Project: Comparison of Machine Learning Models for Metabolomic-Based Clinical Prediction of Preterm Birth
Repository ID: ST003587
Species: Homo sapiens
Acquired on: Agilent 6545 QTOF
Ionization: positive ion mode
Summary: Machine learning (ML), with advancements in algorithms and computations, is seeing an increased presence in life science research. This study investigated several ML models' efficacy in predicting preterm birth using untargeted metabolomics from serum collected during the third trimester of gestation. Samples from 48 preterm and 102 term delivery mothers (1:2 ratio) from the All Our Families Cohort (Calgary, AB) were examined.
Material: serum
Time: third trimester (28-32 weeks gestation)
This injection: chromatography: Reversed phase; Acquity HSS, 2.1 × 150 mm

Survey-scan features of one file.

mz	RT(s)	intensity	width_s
137.998	114	1.7e3	6
293.146	114	2.5e3	6
157.046	114	8.1e2	7
223.105	115	4.4e3	7
149.037	115	2.1e3	6
99.033	115	7.8e2	7
196.094	116	1.2e3	7
90.091	116	3.6e3	9
303.103	117	1.3e3	21
184.094	117	1.1e3	12
232.086	117	7.6e2	7
141.071	117	3.1e3	10
181.057	117	9.6e2	7
93.010	117	7.5e2	5
139.033	118	1.8e3	7
167.056	118	8.1e2	7
172.133	118	2.8e3	6
167.002	118	9.1e2	4
223.081	119	1.3e3	7
100.075	119	4.2e3	10
167.031	119	3.7e3	7
204.123	119	2.2e3	7
273.093	119	2.1e3	11
245.062	119	8.3e2	7
113.523	119	1.4e3	7
182.078	120	2.2e3	7
253.117	121	8.6e2	7
239.077	122	2.9e3	6
162.091	122	7.8e2	10
183.062	122	1.6e3	9
83.085	123	7.7e2	5
261.058	123	7.4e2	8
159.529	123	9.6e2	6
262.127	124	9.3e2	13
201.073	124	1.8e3	24
88.076	124	1.1e3	7
188.128	125	1.6e3	9
159.065	126	1.5e3	7
221.039	126	7.4e2	8
158.026	126	8.7e2	5
180.063	127	9.5e2	8
145.035	127	9.4e2	101
198.073	128	1.8e3	8
197.078	128	9.6e2	13
166.047	128	8.9e2	10
122.096	128	2.1e3	11
168.063	130	4.9e3	7
289.124	130	2.5e3	15
187.094	130	1.9e3	7
101.059	131	1.1e3	7
171.062	131	5.2e3	12
189.102	131	2.9e3	8
227.052	131	2.0e3	7
191.078	131	1.9e3	8
139.036	132	2.2e3	8
124.028	133	3.1e3	7
247.048	133	2.2e3	7
167.056	133	1.0e3	7
277.065	133	1.2e3	6
212.000	133	9.4e2	6
99.044	133	3.1e3	7
240.083	133	2.1e3	8
299.047	133	1.7e3	5
98.518	133	1.5e3	7
179.029	133	7.7e2	10
320.095	133	7.3e2	8
98.059	134	1.1e3	7
204.123	134	1.6e3	7
157.047	135	5.5e3	7
120.042	135	7.9e2	6
247.128	137	8.9e2	7
104.008	138	1.1e3	146
214.117	139	1.0e3	7
122.964	139	1.9e3	166
152.068	141	1.6e3	16
127.039	141	2.1e3	8
149.020	142	2.9e3	8
182.985	142	1.7e3	86
188.127	142	1.1e3	13
61.007	142	9.7e2	30
228.085	142	1.4e3	12
84.960	143	3.1e3	184
246.102	143	1.0e3	9
242.099	144	1.5e3	13
157.096	145	4.4e3	4
111.091	145	2.6e3	5
229.104	145	1.2e3	11
211.094	145	8.6e2	8
163.034	146	2.1e3	6
136.075	146	1.3e3	6
202.143	146	3.5e3	8
138.091	146	4.6e3	7
192.065	146	1.1e3	8
334.172	147	8.9e2	10
195.082	147	3.2e3	20
169.047	147	3.7e3	9
275.109	148	4.6e3	19
223.082	148	1.1e3	9
224.126	148	9.3e2	10
126.055	149	1.0e3	7
215.052	149	9.0e2	9
256.115	149	7.4e2	12
172.096	150	2.0e3	9
226.104	150	1.2e3	5
287.109	150	9.6e2	8
319.134	150	7.8e2	6
471.229	151	8.9e2	7
283.164	151	1.7e3	11
280.091	151	1.6e3	5
257.098	151	8.9e2	14
105.044	151	8.4e2	6
188.068	152	5.3e3	6
102.046	152	2.4e3	7
250.038	152	1.9e3	6
118.065	152	1.9e3	7
105.069	152	1.6e3	7
225.123	152	8.9e2	14
266.009	152	7.4e2	7
210.049	152	5.4e3	7
91.054	152	4.7e3	7
77.038	152	4.0e3	7
93.070	152	2.4e3	7
282.118	152	1.8e3	4
296.079	152	8.8e2	6
191.078	152	7.9e2	9
119.072	152	1.6e3	6
243.083	153	3.6e3	9
167.067	153	1.7e3	14
175.107	154	1.8e3	9
211.057	154	1.5e3	13
273.093	154	1.1e3	11
328.138	154	4.1e3	20
189.043	155	3.6e3	6
262.083	155	8.4e2	10
118.046	156	1.3e3	6
87.080	156	1.2e3	6
92.535	156	1.4e3	6
185.078	157	3.1e3	13
310.127	157	1.4e3	19
203.052	159	2.2e3	9
159.065	160	1.2e3	9
116.070	160	9.8e2	15
158.117	160	3.7e3	6
240.101	160	1.3e3	13
173.080	161	3.1e3	11
204.123	161	1.9e3	6
285.177	161	1.8e3	5
90.091	161	4.2e3	8
114.091	162	2.4e3	9
125.071	162	4.7e3	6
181.094	162	1.5e3	15
239.077	162	9.7e2	7
261.058	163	1.5e3	6
187.094	164	1.8e3	6
180.101	165	8.5e2	6
193.046	165	7.3e2	10
186.073	165	1.2e3	5
231.083	165	1.3e3	12
81.520	166	8.8e2	14
261.120	167	1.7e3	18
205.044	167	2.5e3	6
240.122	167	1.1e3	14
319.099	167	8.5e2	6
158.003	168	2.3e3	141
194.117	168	7.7e2	15
120.531	168	7.7e2	6
224.126	169	1.6e3	7
68.993	169	5.5e3	112
334.172	170	2.1e3	4
185.041	170	1.0e3	6
307.161	170	9.8e2	6
221.089	170	8.2e2	9
299.159	170	1.1e3	6
216.123	170	1.0e3	5
185.078	171	2.9e3	6
218.174	171	2.5e3	4
321.141	171	2.1e3	6
240.083	171	1.1e3	7
147.052	171	4.4e3	7
320.157	171	2.7e3	5
123.091	172	1.7e3	35
130.065	172	1.5e3	9
224.089	172	1.1e3	9
106.004	172	8.7e2	160
230.073	172	8.1e2	6
207.087	172	3.4e3	5
215.088	172	3.5e3	5
208.094	172	1.0e3	6
284.111	172	8.6e2	7
158.026	172	7.4e2	4
171.062	173	2.3e3	5
197.078	173	3.5e3	5
201.073	173	2.9e3	5
167.067	173	2.8e3	6
228.084	173	1.3e3	4
319.138	173	9.3e2	5
289.124	174	1.2e3	6
152.107	174	8.3e2	5
233.099	174	1.2e3	41
133.099	174	7.9e2	4
302.146	174	1.5e3	6
255.083	175	1.9e3	9
102.091	175	8.4e2	6
184.169	175	2.7e3	5
259.074	175	2.4e3	5
133.031	176	9.9e2	4
290.158	176	1.1e3	5
280.077	176	7.4e2	6
155.068	177	1.1e3	12
164.068	177	3.0e3	5
147.030	177	1.8e3	128
212.148	177	2.4e3	5
116.070	177	2.0e3	6
219.053	177	1.5e3	4
233.077	177	1.4e3	4
117.540	178	9.8e2	3
138.053	178	1.9e3	7
264.613	178	1.1e3	4
239.137	178	4.0e3	9
181.047	178	1.2e3	7
273.093	179	2.3e3	5
180.062	179	1.7e3	14
220.116	179	1.9e3	5
212.127	179	1.3e3	11
379.710	179	1.1e3	4
242.099	180	2.5e3	6
228.120	180	1.3e3	4
223.057	180	1.7e3	5
437.310	180	1.0e3	5
178.122	180	9.0e2	19
231.083	181	3.9e3	5
195.063	181	2.4e3	7
249.063	181	8.0e2	4
111.043	181	7.7e2	5
289.124	181	1.7e3	6
146.117	181	1.5e3	4
252.084	181	8.0e2	7
203.088	182	1.2e3	10
163.034	182	9.0e2	8
218.137	182	1.5e3	4
167.067	183	2.2e3	6
183.073	184	2.5e3	4
176.073	184	2.1e3	5
238.106	184	1.1e3	5
254.099	184	8.6e2	6
257.099	185	4.0e3	5
271.040	185	2.5e3	3
130.526	185	2.3e3	4
170.117	185	2.2e3	4
151.039	185	2.0e3	4
293.146	185	1.0e3	4
171.098	185	3.2e3	4
185.078	185	3.2e3	5
110.012	185	1.5e3	6
90.976	185	8.1e2	22
229.069	185	4.5e3	7
156.037	185	9.4e2	3
227.052	185	8.2e2	5
169.097	186	2.1e3	3
144.101	186	1.9e3	6
279.131	186	9.9e2	9
235.104	186	7.5e2	4
201.073	186	4.8e3	6
184.094	186	9.7e2	8
199.094	186	3.8e3	8
235.079	186	1.1e3	5
239.088	186	1.1e3	5
261.121	187	2.8e3	14
165.052	187	9.6e2	7
194.117	187	8.9e2	15
172.133	187	2.4e3	4
201.109	187	1.9e3	5
253.152	187	8.7e2	5
175.096	187	7.4e2	5
237.655	188	9.7e2	3
251.055	189	1.3e3	3
144.080	189	1.1e3	7
87.028	189	1.1e3	4
219.053	189	3.9e3	5
224.089	189	2.5e3	8
170.081	189	1.7e3	4
212.091	189	1.0e3	14
210.074	189	7.9e2	10
204.158	189	7.5e2	4
280.078	189	9.3e2	5
107.541	190	1.0e3	4
300.133	190	1.8e3	4
195.110	190	4.1e3	4
227.138	190	4.0e3	4
173.080	190	1.8e3	6
207.023	190	1.5e3	5
146.117	191	2.5e3	4
242.100	191	1.6e3	6
168.099	191	2.1e3	4
258.206	191	1.3e3	4
100.112	191	1.1e3	3
183.099	191	8.6e2	4
277.124	192	1.0e3	12
193.083	192	8.6e2	5
287.109	192	5.2e3	4
247.115	192	2.3e3	5
126.055	192	2.1e3	4
126.091	192	8.5e2	4
185.128	192	4.3e3	3
227.052	192	1.1e3	4
221.089	193	3.7e3	4
208.094	193	2.4e3	12
108.044	193	1.2e3	4
211.093	193	5.2e3	12
142.086	193	9.0e2	6
283.164	194	1.5e3	13
279.100	194	1.1e3	3
165.052	194	1.1e3	5
143.070	194	2.8e3	4
214.143	194	1.4e3	4
334.172	194	8.9e2	5
303.103	194	1.0e3	8
306.149	195	2.0e3	12
164.068	195	1.1e3	6
103.075	195	1.0e3	3
335.157	195	8.6e2	7
140.143	195	8.0e2	4
276.143	195	2.5e3	4
249.064	195	1.4e3	3
201.073	196	4.4e3	6
182.138	196	1.4e3	4
169.017	196	1.2e3	5
255.083	196	9.3e2	12
175.034	196	2.4e3	5
244.128	196	1.2e3	4
153.052	196	9.6e2	6
102.033	196	8.9e2	4
404.214	196	4.8e3	3
189.075	197	1.6e3	4
196.094	197	7.9e2	14
258.169	198	2.7e3	3
273.130	198	1.6e3	9
256.115	198	8.3e2	6
250.104	198	1.5e3	4
222.111	198	1.1e3	15
191.092	199	4.8e3	3
197.128	199	9.2e2	4
136.111	199	9.8e2	7
199.058	199	2.5e3	7
269.119	199	1.6e3	13
277.117	200	1.3e3	7
582.297	200	1.7e3	4
220.058	200	9.0e2	3
271.114	200	3.0e3	9
323.156	200	2.0e3	12
254.099	201	1.0e3	7
133.075	201	7.5e2	4
542.293	201	4.4e3	3
191.029	201	8.0e2	3
207.060	201	4.7e3	3
127.075	201	3.3e3	4
247.048	201	1.9e3	4
349.138	201	1.0e3	6
141.091	201	7.5e2	6
229.104	202	5.4e3	13
432.208	202	2.2e3	4
485.356	202	1.5e3	3
351.151	202	1.4e3	6
167.996	202	9.4e2	4
243.182	202	5.5e3	4
163.034	202	2.1e3	3
334.172	202	1.6e3	3
368.152	202	1.2e3	6
254.138	202	1.1e3	8
367.182	202	2.0e3	9
241.068	202	2.0e3	6
395.177	202	1.5e3	4
170.081	202	1.5e3	3
267.131	202	8.6e2	4
175.096	202	8.3e2	3
120.080	202	8.1e2	7
184.097	203	3.4e3	3
202.107	203	2.3e3	4
425.188	203	1.1e3	2
237.072	203	9.6e2	4
223.107	203	2.6e3	3
61.007	203	1.2e3	25
298.095	203	8.6e2	3
299.158	203	1.2e3	3
189.123	203	1.0e3	3
178.084	204	1.7e3	13
223.143	204	9.2e2	5
202.086	204	7.3e2	3
233.089	204	1.9e3	3
321.142	204	1.7e3	4
249.156	204	8.4e2	3
139.051	204	2.4e3	3
323.100	204	1.5e3	3
102.091	204	7.9e2	3
256.175	205	4.4e3	3
201.110	205	3.0e3	6
73.064	205	2.5e3	3
89.059	205	1.8e3	3
107.541	205	9.1e2	3
166.084	205	3.7e3	5
